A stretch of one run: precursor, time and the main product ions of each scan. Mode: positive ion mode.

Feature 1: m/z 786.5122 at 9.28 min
n	mass/charge	RelativeIntensity [%]
1	133.084	44
2	149.130	19
3	177.113	40
4	184.076	19
5	249.108	26
6	254.140	16
7	265.159	25
8	337.104	100
9	365.136	27
10	379.358	23
11	383.221	20
12	445.235	22
13	507.346	43
14	508.338	21
15	551.377	22
16	767.576	20
17	782.520	18
18	783.535	30
19	784.479	21
20	784.529	19
21	784.616	40
22	786.502	38

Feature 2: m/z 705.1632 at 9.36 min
n	mass/charge	RelativeIntensity [%]
1	117.093	9
2	175.134	20
3	206.139	11
4	233.174	20
5	267.177	9
6	291.216	11
7	365.135	100
8	366.134	18
9	377.326	14
10	447.295	10
11	505.336	10
12	540.462	14
13	541.462	13
14	542.443	13
15	563.362	11
16	621.419	17
17	679.455	10
18	701.507	11
19	702.506	11
20	703.422	13
21	703.484	14
22	703.525	13

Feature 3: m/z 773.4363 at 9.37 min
n	mass/charge	RelativeIntensity [%]
1	337.104	24
2	338.103	5
3	365.139	3
4	457.313	2
5	459.322	100
6	460.325	39
7	461.324	5
8	477.338	4
9	769.444	3

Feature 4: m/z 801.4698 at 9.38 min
n	mass/charge	RelativeIntensity [%]
1	133.091	2
2	184.073	3
3	337.099	6
4	365.135	38
5	366.136	9
6	458.311	2
7	459.321	100
8	460.325	34
9	461.325	6
10	477.331	3
11	799.493	2
12	799.576	11

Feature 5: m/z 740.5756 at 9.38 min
n	mass/charge	RelativeIntensity [%]
1	99.046	11
2	133.083	23
3	149.090	11
4	177.109	31
5	231.207	13
6	243.212	22
7	247.086	12
8	260.237	61
9	261.232	18
10	278.242	11
11	309.188	14
12	311.292	100
13	337.103	18
14	338.105	13
15	379.352	23
16	380.362	12
17	542.482	15
18	560.486	11
19	560.527	16
20	722.565	19
21	737.514	14
22	738.497	15

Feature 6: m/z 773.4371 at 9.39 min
n	mass/charge	RelativeIntensity [%]
1	337.105	28
2	338.111	6
3	459.322	100
4	460.326	28
5	461.329	7

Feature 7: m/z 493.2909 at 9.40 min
n	mass/charge	RelativeIntensity [%]
1	110.104	4
2	115.080	4
3	123.073	3
4	125.003	4
5	125.062	3
6	147.115	5
7	149.055	4
8	151.113	3
9	163.140	3
10	166.132	3
11	188.101	3
12	191.104	4
13	205.119	3
14	288.138	4
15	329.246	4
16	333.247	4
17	437.343	18
18	438.345	4
19	453.327	3
20	454.333	4
21	491.370	10
22	493.289	100

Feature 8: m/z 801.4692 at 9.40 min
n	mass/charge	RelativeIntensity [%]
1	133.083	3
2	177.161	3
3	184.074	4
4	262.249	3
5	295.228	2
6	337.102	7
7	338.102	2
8	365.134	57
9	366.087	2
10	366.137	11
11	367.145	5
12	438.337	3
13	459.321	100
14	460.322	30
15	461.327	7
16	600.573	3
17	604.529	3
18	768.466	2
19	797.597	3
20	798.590	5
21	799.521	7
22	799.590	21

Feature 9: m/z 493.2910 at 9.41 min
n	mass/charge	RelativeIntensity [%]
1	83.091	4
2	107.082	4
3	108.080	5
4	109.073	4
5	133.100	4
6	137.098	4
7	137.124	5
8	150.068	8
9	155.074	4
10	163.015	4
11	163.107	4
12	169.119	4
13	209.152	4
14	227.178	4
15	233.193	4
16	305.246	4
17	312.276	4
18	433.213	5
19	437.343	13
20	455.348	4
21	491.343	4
22	493.293	100

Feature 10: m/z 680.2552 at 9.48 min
n	mass/charge	RelativeIntensity [%]
1	143.107	2
2	293.138	3
3	337.103	46
4	338.107	8
5	365.135	100
6	366.140	24
7	367.143	4
8	677.458	3
9	678.498	2

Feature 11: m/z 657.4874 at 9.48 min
n	mass/charge	RelativeIntensity [%]
1	147.119	6
2	170.107	5
3	171.121	5
4	179.104	9
5	205.099	5
6	210.119	6
7	273.122	6
8	293.245	6
9	305.156	23
10	306.162	8
11	311.295	11
12	312.300	9
13	338.103	6
14	347.185	7
15	403.283	6
16	451.333	7
17	467.369	8
18	469.351	7
19	569.307	6
20	655.429	6
21	655.471	17
22	657.487	100

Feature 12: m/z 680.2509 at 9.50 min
n	mass/charge	RelativeIntensity [%]
1	337.103	37
2	338.109	8
3	365.134	100
4	366.136	21
5	367.144	4
6	677.448	5

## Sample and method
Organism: Homo sapiens
Instrument: maXis
Study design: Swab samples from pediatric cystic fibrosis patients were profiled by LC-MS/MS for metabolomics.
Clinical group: pediatric cystic fibrosis
Method: maXis LC-MS/MS
Data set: Pediatric CF samples
MassIVE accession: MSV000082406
